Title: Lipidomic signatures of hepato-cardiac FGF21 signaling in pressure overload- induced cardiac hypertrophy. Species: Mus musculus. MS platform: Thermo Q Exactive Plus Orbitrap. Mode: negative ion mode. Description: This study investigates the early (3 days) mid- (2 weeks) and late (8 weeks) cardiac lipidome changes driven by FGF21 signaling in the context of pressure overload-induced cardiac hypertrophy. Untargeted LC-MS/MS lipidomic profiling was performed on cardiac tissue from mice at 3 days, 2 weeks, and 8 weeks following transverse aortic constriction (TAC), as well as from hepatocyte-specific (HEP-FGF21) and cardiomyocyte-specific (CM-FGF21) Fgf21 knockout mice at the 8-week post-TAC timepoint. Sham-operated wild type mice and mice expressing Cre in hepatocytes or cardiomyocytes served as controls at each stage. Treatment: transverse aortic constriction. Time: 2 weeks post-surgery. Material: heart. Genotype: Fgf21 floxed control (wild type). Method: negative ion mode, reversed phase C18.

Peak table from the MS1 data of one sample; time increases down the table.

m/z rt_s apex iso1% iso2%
669.0403 644 7.4e4 - -
557.0256 644 7.1e4 - -
922.4380 644 7.1e4 - -
477.0381 644 6.9e4 - -
767.0555 644 6.8e4 - -
517.0313 644 1.0e5 - -
917.4363 644 9.4e4 - -
240.9904 644 7.1e4 - -
581.5271 645 3.5e5 - -
775.2526 645 9.1e4 59 -
893.4443 645 8.4e4 - -
627.0293 645 6.6e4 - -
615.0293 645 6.6e4 - -
842.5331 646 1.8e5 71 -
920.4359 646 1.3e5 - -
868.4811 646 1.0e5 - -
527.0350 646 8.9e4 - -
657.0572 646 8.0e4 - -
713.0449 646 6.7e4 - -
258.9007 647 3.0e5 - -
584.5263 647 2.1e5 50 -
925.4784 647 1.7e5 - -
914.4373 647 8.3e4 - -
782.5615 647 7.6e4 - -
157.8997 647 9.8e4 - -
724.5305 647 8.3e4 61 -
788.5456 647 7.7e4 - -
555.0293 647 7.1e4 - -
159.9776 648 1.6e5 - -
597.0557 648 7.5e4 - -
922.4764 649 2.7e5 - -
781.5578 649 2.7e5 - -
900.4871 649 2.7e5 49 -
582.5304 649 1.4e5 - -
190.9927 649 9.3e4 - -
169.0859 649 7.2e4 - -
1132.7333 650 1.3e5 - -
1247.7124 650 8.4e4 - -
1245.7069 651 2.2e5 - -
633.5583 651 6.9e4 - -
